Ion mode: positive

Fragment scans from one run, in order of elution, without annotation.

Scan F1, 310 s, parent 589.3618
data = [(587.839, 339), (587.406, 574), (587.343, 999), (571.346, 472), (555.319, 433), (553.341, 289), (537.292, 400), (401.255, 328), (383.254, 382), (227.128, 541), (215.123, 289), (143.106, 317), (125.095, 314), (89.061, 566)]

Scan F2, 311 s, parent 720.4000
data = [(720.389, 999), (718.418, 456), (717.891, 239), (717.390, 548), (716.884, 161), (323.255, 161), (239.168, 179), (229.142, 179), (215.128, 554), (199.131, 304), (197.118, 154), (189.106, 161), (177.114, 288), (89.057, 183)]

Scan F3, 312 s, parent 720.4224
data = [(720.415, 999), (718.916, 449), (718.429, 418), (718.375, 383), (717.906, 372), (717.391, 964), (424.277, 298), (405.209, 244), (263.166, 236), (227.125, 531), (215.126, 736), (199.133, 256), (171.099, 244), (133.087, 236)]

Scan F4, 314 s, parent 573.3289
data = [(573.332, 580), (571.349, 851), (556.324, 290), (555.309, 766), (537.304, 305), (415.237, 288), (401.216, 259), (399.233, 305), (385.220, 743), (227.128, 999), (213.109, 458), (189.109, 316), (171.103, 245), (89.060, 256)]

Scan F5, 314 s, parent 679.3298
data = [(679.333, 999), (677.412, 376), (676.885, 153), (676.390, 407), (675.894, 159), (491.229, 114), (335.218, 126), (321.247, 116), (227.131, 104), (215.125, 136), (184.073, 159), (177.112, 134), (153.089, 106), (133.089, 163)]

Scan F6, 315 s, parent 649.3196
data = [(649.318, 999), (647.385, 389), (646.841, 149), (646.421, 583), (646.330, 197), (645.392, 170), (628.354, 154), (405.199, 149), (335.217, 190), (321.252, 147), (227.125, 184), (215.129, 244), (199.133, 227), (133.085, 172)]

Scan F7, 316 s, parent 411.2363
data = [(411.234, 999), (409.253, 148), (409.224, 130), (391.249, 93), (323.116, 98), (291.258, 123), (256.123, 90), (233.169, 80), (225.164, 90), (215.138, 98), (201.144, 108), (149.133, 108), (133.064, 80), (129.103, 93)]

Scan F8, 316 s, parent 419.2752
data = [(419.277, 999), (417.244, 148), (376.197, 73), (323.202, 48), (269.221, 78), (263.073, 47), (256.179, 54), (239.164, 52), (238.093, 42), (221.143, 42), (220.110, 56), (199.144, 44), (162.131, 50), (125.099, 71)]

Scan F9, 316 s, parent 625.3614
data = [(623.031, 244), (622.029, 999), (558.018, 33), (540.006, 104), (477.987, 51), (475.991, 30), (455.989, 31), (413.976, 29), (393.970, 49), (289.941, 26), (269.935, 29), (247.933, 37), (246.920, 27), (245.936, 34)]

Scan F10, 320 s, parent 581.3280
data = [(581.328, 999), (579.344, 297), (578.837, 43), (578.386, 53), (566.327, 55), (565.299, 43), (556.325, 44), (421.229, 56), (410.220, 44), (405.223, 44), (393.227, 83), (267.156, 45), (216.132, 42), (89.059, 42)]

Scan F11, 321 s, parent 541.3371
data = [(541.338, 676), (539.320, 320), (539.272, 266), (538.427, 337), (523.328, 356), (521.352, 276), (399.236, 740), (369.226, 999), (353.232, 292), (228.131, 186), (227.125, 429), (189.111, 400), (133.086, 236), (109.102, 337)]

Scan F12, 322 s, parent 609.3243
data = [(609.327, 999), (607.375, 83), (607.314, 97), (606.425, 47), (606.370, 55), (606.326, 47), (437.213, 89), (422.216, 106), (421.214, 132), (399.251, 54), (294.212, 54), (293.217, 134), (227.130, 48), (215.130, 90)]

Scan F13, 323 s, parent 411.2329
data = [(411.231, 999), (409.222, 82), (404.259, 85), (326.810, 82), (223.184, 90), (215.058, 79), (193.123, 122), (140.077, 87), (129.100, 95), (123.078, 90), (121.103, 85), (101.056, 77), (95.083, 196), (91.055, 114)]

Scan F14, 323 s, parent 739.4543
data = [(739.462, 499), (737.904, 71), (737.501, 999), (737.392, 170), (736.901, 63), (736.436, 182), (735.496, 71), (735.428, 69), (723.442, 61), (321.243, 69), (227.122, 66), (215.132, 66), (133.084, 118), (125.097, 67)]

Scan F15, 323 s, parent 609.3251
data = [(609.326, 999), (607.369, 76), (607.320, 63), (606.865, 34), (606.348, 80), (437.218, 36), (422.221, 27), (421.212, 57), (338.249, 28), (215.125, 34), (143.107, 27), (97.100, 34), (89.057, 27), (79.052, 29)]

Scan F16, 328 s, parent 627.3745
data = [(625.397, 715), (625.322, 930), (624.342, 682), (624.034, 934), (609.357, 395), (591.348, 320), (439.266, 920), (415.233, 470), (397.220, 405), (315.197, 751), (227.125, 999), (215.127, 372), (125.095, 480), (101.059, 281)]

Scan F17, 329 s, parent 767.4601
data = [(767.459, 999), (765.536, 50), (765.438, 410), (765.379, 88), (764.952, 80), (764.473, 121), (763.932, 45), (763.478, 77), (579.345, 106), (437.218, 64), (227.124, 71), (215.127, 78), (189.110, 43), (125.092, 65)]

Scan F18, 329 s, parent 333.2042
data = [(333.202, 999), (331.340, 96), (331.193, 86), (289.207, 86), (256.153, 86), (215.126, 79), (192.992, 86), (178.078, 83), (173.132, 112), (148.082, 119), (143.056, 83), (119.081, 96), (98.068, 73), (85.101, 76)]

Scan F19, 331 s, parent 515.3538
data = [(515.356, 999), (513.342, 354), (512.332, 41), (495.349, 25), (339.251, 24), (321.245, 21), (320.233, 20), (319.230, 38), (298.188, 19), (273.180, 23), (124.998, 18), (104.108, 18), (101.059, 19), (89.060, 22)]

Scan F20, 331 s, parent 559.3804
data = [(559.379, 999), (557.361, 383), (556.353, 41), (539.362, 42), (405.218, 29), (399.240, 29), (311.686, 31), (277.212, 30), (245.141, 54), (228.133, 37), (223.134, 29), (207.049, 31), (189.112, 39), (89.060, 44)]

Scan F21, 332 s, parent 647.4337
data = [(647.434, 999), (645.889, 68), (645.853, 54), (645.413, 356), (645.356, 157), (644.398, 150), (441.275, 40), (323.246, 47), (259.168, 60), (245.140, 39), (189.109, 40), (133.085, 86), (109.098, 41), (89.059, 46)]

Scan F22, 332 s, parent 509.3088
data = [(509.309, 999), (507.333, 109), (507.289, 98), (441.914, 55), (351.222, 67), (325.271, 119), (215.128, 56), (199.130, 53), (189.132, 58), (163.110, 56), (163.074, 74), (149.104, 83), (133.085, 71), (119.087, 66)]

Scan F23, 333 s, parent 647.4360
data = [(647.436, 999), (645.863, 86), (645.414, 474), (644.871, 46), (644.391, 153), (517.294, 44), (332.181, 48), (321.238, 79), (299.120, 55), (295.168, 44), (261.224, 114), (259.169, 128), (121.099, 45), (121.075, 54)]

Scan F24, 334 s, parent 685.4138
data = [(685.412, 999), (683.405, 449), (683.370, 300), (683.055, 145), (682.386, 465), (440.259, 168), (409.288, 142), (259.153, 139), (227.126, 145), (215.125, 209), (199.128, 152), (184.073, 145), (133.106, 152), (133.085, 186)]

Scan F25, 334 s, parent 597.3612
data = [(597.361, 999), (595.341, 347), (594.373, 111), (594.326, 105), (563.317, 76), (411.248, 70), (337.275, 388), (199.133, 73), (189.116, 97), (173.115, 63), (143.103, 95), (133.081, 68), (89.058, 71), (81.069, 68)]

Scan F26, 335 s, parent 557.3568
data = [(557.364, 999), (555.345, 832), (554.338, 712), (540.326, 167), (539.342, 202), (485.295, 152), (399.243, 135), (385.228, 164), (259.208, 138), (251.129, 158), (245.136, 346), (233.075, 188), (227.129, 190), (125.094, 138)]

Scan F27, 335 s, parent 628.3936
data = [(628.390, 225), (626.877, 999), (626.370, 826), (625.877, 179), (625.388, 309), (625.322, 296), (624.345, 189), (437.258, 156), (393.205, 182), (334.210, 160), (209.079, 195), (171.099, 160), (93.068, 189), (89.062, 277)]

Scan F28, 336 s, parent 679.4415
data = [(677.888, 283), (677.383, 999), (676.902, 301), (676.388, 417), (661.429, 262), (439.271, 164), (385.216, 209), (227.122, 209), (215.129, 334), (177.110, 167), (167.109, 218), (160.119, 170), (133.084, 224), (109.100, 191)]

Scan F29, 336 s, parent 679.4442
data = [(677.373, 999), (677.263, 85), (676.910, 93), (676.409, 186), (676.358, 186), (675.882, 96), (515.318, 96), (453.234, 82), (349.232, 84), (283.174, 97), (277.218, 97), (215.131, 112), (179.111, 82), (89.060, 205)]

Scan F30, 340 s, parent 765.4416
data = [(765.442, 999), (763.423, 319), (762.938, 69), (762.469, 128), (762.407, 120), (761.512, 57), (745.456, 70), (577.325, 67), (227.203, 99), (215.125, 86), (199.123, 82), (133.084, 70), (123.081, 57), (89.064, 86)]

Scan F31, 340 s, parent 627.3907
data = [(625.880, 197), (625.377, 917), (625.034, 341), (624.869, 456), (624.373, 378), (624.337, 292), (624.027, 999), (307.264, 284), (227.127, 300), (215.127, 440), (199.133, 345), (143.107, 345), (133.085, 308), (89.061, 206)]

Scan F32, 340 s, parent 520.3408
data = [(520.342, 614), (518.381, 75), (518.326, 79), (518.294, 100), (517.816, 144), (517.375, 43), (517.317, 282), (307.260, 64), (293.208, 28), (277.184, 28), (194.100, 29), (185.074, 48), (184.073, 999), (125.001, 46)]

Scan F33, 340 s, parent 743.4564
data = [(741.930, 310), (741.440, 513), (740.437, 324), (725.451, 332), (707.429, 305), (569.333, 299), (415.233, 667), (399.235, 288), (397.219, 302), (275.202, 332), (227.129, 999), (189.109, 310), (133.083, 343), (89.060, 414)]

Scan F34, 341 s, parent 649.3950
data = [(649.400, 999), (647.871, 248), (647.432, 938), (647.377, 626), (646.895, 319), (646.393, 560), (337.242, 157), (308.267, 133), (307.257, 221), (229.142, 150), (215.132, 137), (143.106, 133), (133.087, 359), (89.061, 378)]

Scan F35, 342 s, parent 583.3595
data = [(583.354, 999), (581.854, 112), (581.348, 390), (580.865, 123), (580.350, 396), (399.245, 134), (307.262, 373), (277.094, 81), (227.121, 86), (171.144, 90), (147.112, 83), (133.086, 160), (95.083, 86), (89.058, 141)]

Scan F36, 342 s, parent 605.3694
data = [(605.370, 999), (603.860, 115), (603.401, 499), (603.362, 499), (602.358, 210), (321.241, 158), (308.270, 152), (307.261, 286), (279.230, 98), (215.127, 83), (189.164, 111), (133.086, 90), (95.087, 101), (89.061, 140)]

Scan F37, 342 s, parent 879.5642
data = [(879.564, 999), (878.035, 36), (877.605, 38), (877.542, 169), (877.477, 103), (876.987, 50), (876.600, 32), (876.501, 82), (876.002, 36), (875.537, 63), (467.211, 34), (307.260, 44), (215.121, 47), (184.070, 32)]

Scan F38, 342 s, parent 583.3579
data = [(583.355, 999), (581.851, 100), (581.345, 549), (580.847, 146), (580.350, 554), (579.869, 77), (571.842, 138), (525.308, 76), (321.246, 69), (307.264, 505), (253.147, 97), (215.126, 111), (133.082, 70), (89.059, 176)]

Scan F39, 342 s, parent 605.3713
data = [(605.368, 999), (603.852, 159), (603.401, 416), (603.360, 390), (602.850, 183), (602.360, 242), (586.365, 126), (585.872, 97), (397.222, 93), (321.244, 133), (307.265, 374), (215.125, 100), (133.092, 178), (97.102, 102)]

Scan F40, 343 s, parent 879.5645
data = [(879.560, 999), (878.012, 53), (877.539, 141), (877.484, 82), (876.544, 121), (876.017, 40), (875.972, 46), (875.525, 68), (307.262, 39), (245.141, 36), (227.193, 33), (185.119, 32), (89.060, 61), (83.048, 42)]

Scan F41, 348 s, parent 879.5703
data = [(879.563, 999), (877.551, 81), (877.509, 42), (877.466, 36), (876.993, 32), (876.534, 62), (875.989, 27), (875.529, 37), (781.546, 30), (307.266, 61), (215.130, 29), (199.130, 27), (133.086, 41), (89.061, 41)]

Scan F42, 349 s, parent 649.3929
data = [(649.394, 999), (647.883, 76), (647.433, 129), (647.368, 201), (647.346, 220), (646.890, 176), (646.385, 425), (641.377, 50), (629.396, 56), (361.194, 57), (307.261, 193), (263.222, 50), (215.128, 81), (171.101, 51)]

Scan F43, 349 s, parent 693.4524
data = [(691.906, 377), (691.418, 999), (690.900, 317), (690.402, 592), (675.447, 354), (673.934, 339), (673.424, 396), (525.286, 305), (505.344, 324), (307.261, 403), (277.214, 328), (225.148, 332), (184.073, 335), (159.121, 298)]

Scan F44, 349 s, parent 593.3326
data = [(593.329, 999), (591.415, 100), (591.343, 387), (590.843, 113), (590.343, 350), (421.226, 141), (321.244, 69), (307.265, 135), (306.145, 61), (263.237, 92), (227.125, 76), (165.160, 62), (133.087, 150), (89.059, 89)]

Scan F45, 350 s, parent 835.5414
data = [(835.540, 999), (833.985, 38), (833.512, 214), (833.454, 110), (832.992, 38), (832.969, 39), (832.519, 84), (832.453, 54), (831.489, 45), (737.497, 68), (563.342, 35), (537.276, 39), (307.257, 46), (89.062, 38)]

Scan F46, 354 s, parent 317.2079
data = [(317.212, 999), (301.216, 69), (259.127, 57), (255.205, 55), (239.236, 94), (222.228, 59), (201.164, 47), (185.132, 49), (161.125, 53), (150.062, 51), (136.035, 61), (123.115, 118), (85.101, 47), (81.070, 47)]

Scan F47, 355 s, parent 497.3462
data = [(497.345, 999), (495.808, 51), (495.311, 110), (494.798, 166), (494.333, 25), (494.290, 84), (479.339, 39), (433.190, 39), (307.258, 42), (279.234, 28), (267.149, 22), (184.075, 112), (177.112, 28), (153.098, 24)]

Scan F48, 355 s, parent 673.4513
data = [(673.449, 999), (671.901, 82), (671.409, 202), (670.905, 384), (670.402, 413), (669.902, 39), (659.432, 35), (323.261, 47), (307.264, 74), (227.129, 27), (199.132, 31), (178.120, 29), (139.113, 29), (133.088, 116)]

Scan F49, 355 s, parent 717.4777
data = [(717.474, 999), (715.924, 76), (715.426, 258), (715.375, 95), (714.929, 228), (714.432, 303), (714.059, 42), (323.262, 68), (307.267, 71), (227.127, 70), (199.135, 60), (189.112, 37), (163.110, 44), (133.085, 162)]

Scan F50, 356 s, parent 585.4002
data = [(585.398, 999), (583.855, 40), (583.358, 181), (582.851, 171), (582.351, 322), (443.263, 20), (431.282, 19), (324.265, 34), (323.257, 122), (307.271, 60), (261.176, 19), (239.144, 19), (177.110, 24), (89.058, 19)]

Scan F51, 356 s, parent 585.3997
data = [(585.397, 999), (583.848, 53), (583.351, 181), (582.850, 247), (582.350, 321), (569.350, 24), (323.257, 81), (307.262, 60), (279.232, 25), (277.214, 26), (227.125, 28), (153.129, 22), (133.085, 63), (89.060, 39)]

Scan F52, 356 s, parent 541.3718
data = [(541.371, 999), (539.327, 110), (538.817, 81), (538.325, 122), (521.307, 24), (357.225, 24), (324.266, 25), (323.256, 54), (307.261, 36), (277.092, 21), (189.119, 18), (185.131, 30), (133.084, 28), (89.062, 25)]

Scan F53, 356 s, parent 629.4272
data = [(629.425, 999), (627.872, 65), (627.389, 206), (626.875, 291), (626.377, 413), (625.840, 26), (610.370, 30), (384.239, 25), (323.261, 89), (189.111, 41), (177.116, 26), (133.087, 64), (99.044, 30), (89.061, 39)]

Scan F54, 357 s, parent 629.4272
data = [(629.423, 999), (627.877, 85), (627.378, 224), (626.873, 310), (626.375, 473), (471.264, 28), (469.264, 31), (335.222, 31), (323.251, 81), (307.265, 28), (177.113, 51), (137.130, 33), (134.090, 30), (133.085, 79)]

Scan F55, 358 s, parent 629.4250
data = [(629.424, 999), (627.868, 143), (627.373, 292), (626.880, 233), (626.374, 627), (625.868, 51), (324.257, 40), (323.260, 154), (307.264, 80), (279.234, 58), (215.127, 42), (187.112, 38), (177.116, 40), (133.085, 100)]

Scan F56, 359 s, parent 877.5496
data = [(877.547, 999), (875.994, 40), (875.531, 107), (875.482, 82), (874.578, 45), (874.527, 63), (874.487, 50), (874.445, 40), (874.005, 33), (873.516, 37), (324.262, 48), (313.270, 51), (283.155, 29), (215.126, 33)]

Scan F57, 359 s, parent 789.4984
data = [(789.493, 999), (787.969, 51), (787.737, 46), (787.460, 281), (786.990, 50), (786.478, 148), (785.974, 50), (785.416, 55), (737.382, 50), (495.290, 57), (476.259, 55), (281.123, 61), (215.129, 100), (189.110, 91)]

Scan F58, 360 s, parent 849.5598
data = [(849.555, 999), (848.017, 56), (847.502, 302), (847.026, 71), (846.526, 158), (845.533, 62), (845.482, 71), (831.500, 61), (307.267, 76), (215.126, 103), (187.132, 87), (184.076, 119), (133.087, 119), (125.095, 62)]

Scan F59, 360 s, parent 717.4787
data = [(717.475, 999), (715.935, 32), (715.441, 109), (714.929, 43), (714.427, 180), (434.241, 32), (369.198, 39), (361.173, 32), (307.262, 73), (227.124, 57), (215.125, 46), (189.112, 39), (111.081, 35), (89.058, 79)]

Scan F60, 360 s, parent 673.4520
data = [(673.449, 999), (671.891, 46), (671.405, 217), (670.901, 117), (670.401, 172), (591.346, 28), (307.257, 83), (261.222, 28), (215.125, 28), (199.133, 28), (189.112, 26), (155.109, 28), (153.097, 27), (133.081, 81)]

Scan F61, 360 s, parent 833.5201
data = [(833.525, 999), (832.011, 58), (831.954, 61), (831.478, 161), (830.989, 54), (830.544, 130), (830.454, 49), (829.988, 54), (829.470, 72), (367.219, 63), (215.124, 42), (199.135, 46), (184.073, 54), (163.117, 62)]

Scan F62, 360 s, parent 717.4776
data = [(717.476, 999), (715.949, 54), (715.914, 53), (715.420, 152), (714.939, 47), (714.438, 104), (713.436, 57), (546.327, 36), (323.258, 38), (307.268, 48), (277.095, 51), (215.128, 73), (149.130, 35), (109.100, 34)]

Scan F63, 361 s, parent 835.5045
data = [(835.505, 999), (833.521, 939), (833.012, 36), (832.532, 42), (832.489, 66), (832.409, 48), (831.544, 99), (661.917, 37), (325.295, 38), (293.203, 52), (230.163, 35), (171.115, 61), (133.085, 55), (105.069, 60)]

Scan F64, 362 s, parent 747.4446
data = [(747.449, 999), (745.467, 599), (744.984, 53), (744.938, 53), (744.438, 118), (650.872, 54), (483.370, 65), (385.221, 53), (227.129, 57), (221.141, 62), (199.134, 51), (171.099, 74), (133.085, 59), (97.099, 52)]

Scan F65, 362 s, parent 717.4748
data = [(717.475, 999), (715.447, 134), (714.433, 57), (713.934, 25), (407.215, 20), (337.206, 33), (307.266, 66), (291.191, 20), (215.127, 20), (199.134, 26), (189.114, 19), (151.109, 20), (147.069, 21), (117.069, 20)]

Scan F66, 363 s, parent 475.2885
data = [(475.284, 999), (473.342, 275), (473.291, 164), (472.783, 96), (472.342, 83), (472.295, 71), (459.360, 62), (227.201, 491), (217.158, 67), (177.109, 120), (133.084, 74), (125.096, 89), (121.103, 64), (81.068, 57)]

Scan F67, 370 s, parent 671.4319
data = [(671.430, 999), (669.890, 65), (669.405, 252), (668.919, 85), (668.402, 354), (652.406, 56), (651.402, 56), (565.369, 60), (325.272, 52), (307.262, 89), (216.131, 50), (215.121, 53), (109.106, 49), (89.058, 65)]

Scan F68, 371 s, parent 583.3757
data = [(583.378, 999), (581.857, 32), (581.328, 321), (580.856, 66), (580.345, 63), (432.218, 31), (393.229, 44), (326.274, 40), (325.273, 59), (307.263, 87), (215.127, 31), (177.112, 51), (133.081, 39), (125.136, 32)]

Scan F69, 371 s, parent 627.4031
data = [(627.397, 999), (625.866, 45), (625.382, 135), (624.881, 95), (624.372, 130), (624.034, 151), (325.276, 64), (307.264, 86), (215.131, 40), (177.112, 42), (175.112, 31), (133.087, 64), (107.087, 49), (89.059, 121)]

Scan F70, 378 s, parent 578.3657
data = [(578.362, 999), (576.405, 144), (575.869, 76), (575.413, 328), (567.370, 35), (323.256, 30), (307.261, 23), (232.128, 29), (221.138, 29), (210.114, 24), (199.129, 37), (177.113, 53), (133.085, 91), (89.058, 32)]

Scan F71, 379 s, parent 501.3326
data = [(501.334, 274), (499.362, 313), (498.311, 160), (419.234, 172), (333.190, 308), (232.130, 279), (221.137, 192), (210.117, 332), (188.103, 310), (177.111, 465), (166.090, 308), (144.075, 301), (133.086, 798), (89.058, 999)]

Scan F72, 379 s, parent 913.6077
data = [(913.607, 999), (911.596, 5), (910.654, 17), (910.553, 7), (909.652, 44), (215.128, 5), (133.085, 6)]

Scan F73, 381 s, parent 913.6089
data = [(913.607, 999), (910.620, 11), (910.543, 5), (909.647, 20), (909.565, 6), (133.085, 9), (89.059, 14)]

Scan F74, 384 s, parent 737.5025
data = [(737.502, 999)]

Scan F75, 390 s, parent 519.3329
data = [(519.333, 579), (517.370, 999), (516.829, 39), (516.315, 32), (325.275, 23), (199.123, 21), (177.112, 32), (133.086, 81), (89.060, 88), (87.044, 20)]

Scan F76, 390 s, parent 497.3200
data = [(497.320, 999), (495.387, 48), (495.342, 55), (494.813, 73), (494.312, 120), (486.333, 28), (481.254, 36), (213.223, 35), (177.113, 112), (169.197, 29), (152.063, 28), (134.091, 31), (133.084, 145), (89.060, 227)]

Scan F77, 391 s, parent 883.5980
data = [(883.597, 999), (881.652, 7), (881.586, 16), (881.524, 13), (880.642, 18), (880.530, 6), (880.009, 7), (879.912, 6), (879.652, 27), (879.533, 17), (307.266, 6), (293.212, 6), (215.127, 6), (133.089, 6)]

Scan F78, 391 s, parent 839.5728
data = [(839.571, 999), (837.530, 19), (837.493, 13), (836.618, 9), (836.510, 9), (836.035, 10), (835.618, 27), (835.536, 13), (321.242, 11), (308.270, 11), (215.128, 9), (177.116, 12), (133.082, 11), (89.057, 9)]

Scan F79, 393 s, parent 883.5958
data = [(883.596, 999), (882.006, 7), (881.652, 6), (881.592, 19), (881.529, 7), (880.640, 9), (880.584, 10), (880.497, 7), (879.643, 23), (879.568, 8), (879.529, 6), (537.335, 6), (134.088, 6)]

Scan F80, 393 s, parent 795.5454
data = [(795.545, 999), (793.976, 6), (793.538, 10), (793.489, 13), (792.590, 7), (792.492, 12), (791.587, 15), (791.509, 7), (468.373, 8), (467.369, 9), (373.184, 7), (313.269, 7), (184.076, 8), (89.059, 7)]

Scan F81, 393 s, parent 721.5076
data = [(721.508, 999), (719.910, 7), (719.482, 65), (719.437, 58), (718.922, 9), (718.578, 9), (718.480, 131), (717.953, 20), (717.553, 7), (717.478, 64), (307.263, 10), (257.248, 7), (133.088, 10), (89.060, 19)]

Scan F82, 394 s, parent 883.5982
data = [(883.596, 999), (881.633, 7), (881.539, 16), (880.661, 10), (880.619, 8), (880.561, 8), (880.514, 9), (879.652, 18), (879.558, 12), (879.489, 7), (879.037, 6), (608.209, 5), (177.117, 7), (135.077, 7)]

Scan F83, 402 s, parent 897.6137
data = [(897.613, 999), (895.581, 17), (894.583, 7), (894.068, 8), (893.655, 18), (893.568, 8), (569.322, 6), (445.236, 6), (421.217, 6), (321.251, 6), (225.144, 8), (215.130, 6), (199.129, 6), (135.086, 6)]

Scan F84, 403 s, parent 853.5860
data = [(853.586, 999), (851.536, 10), (851.023, 7), (850.646, 5), (850.585, 5), (849.633, 11), (849.548, 10), (849.501, 7), (245.141, 6), (227.131, 6), (215.130, 5), (89.062, 6), (85.100, 6)]

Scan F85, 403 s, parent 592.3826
data = [(592.380, 999), (590.432, 392), (589.905, 66), (589.429, 951), (271.263, 26), (265.167, 21), (221.138, 30), (199.126, 20), (177.111, 104), (133.084, 65), (89.059, 73)]

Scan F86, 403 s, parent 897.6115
data = [(897.611, 999), (895.654, 6), (895.585, 16), (895.051, 5), (894.670, 7), (894.619, 6), (894.564, 6), (893.670, 21), (275.196, 8), (225.152, 7), (177.109, 5), (175.098, 7), (113.134, 7)]

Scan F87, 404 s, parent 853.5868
data = [(853.585, 999), (851.554, 13), (851.443, 5), (850.666, 7), (849.639, 12), (849.530, 6), (377.269, 6), (227.132, 6)]

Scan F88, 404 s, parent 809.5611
data = [(809.560, 999), (807.542, 25), (807.492, 15), (806.624, 6), (806.523, 10), (805.613, 12), (805.525, 9), (805.481, 6), (215.129, 9)]

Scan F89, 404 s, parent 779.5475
data = [(779.549, 999), (777.542, 18), (777.478, 13), (776.987, 12), (776.496, 57), (775.993, 97), (775.607, 7), (775.494, 58), (307.262, 6), (239.129, 6), (215.135, 6), (131.073, 6), (127.147, 6), (89.060, 7)]

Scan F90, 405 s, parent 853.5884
data = [(853.587, 999), (851.576, 12), (851.525, 11), (850.686, 5), (850.541, 7), (849.631, 15), (199.130, 9), (89.060, 5)]

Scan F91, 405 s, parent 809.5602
data = [(809.559, 999), (807.529, 8), (806.568, 7), (805.616, 9), (805.507, 9), (466.305, 5), (307.259, 6), (215.125, 6), (177.108, 7)]
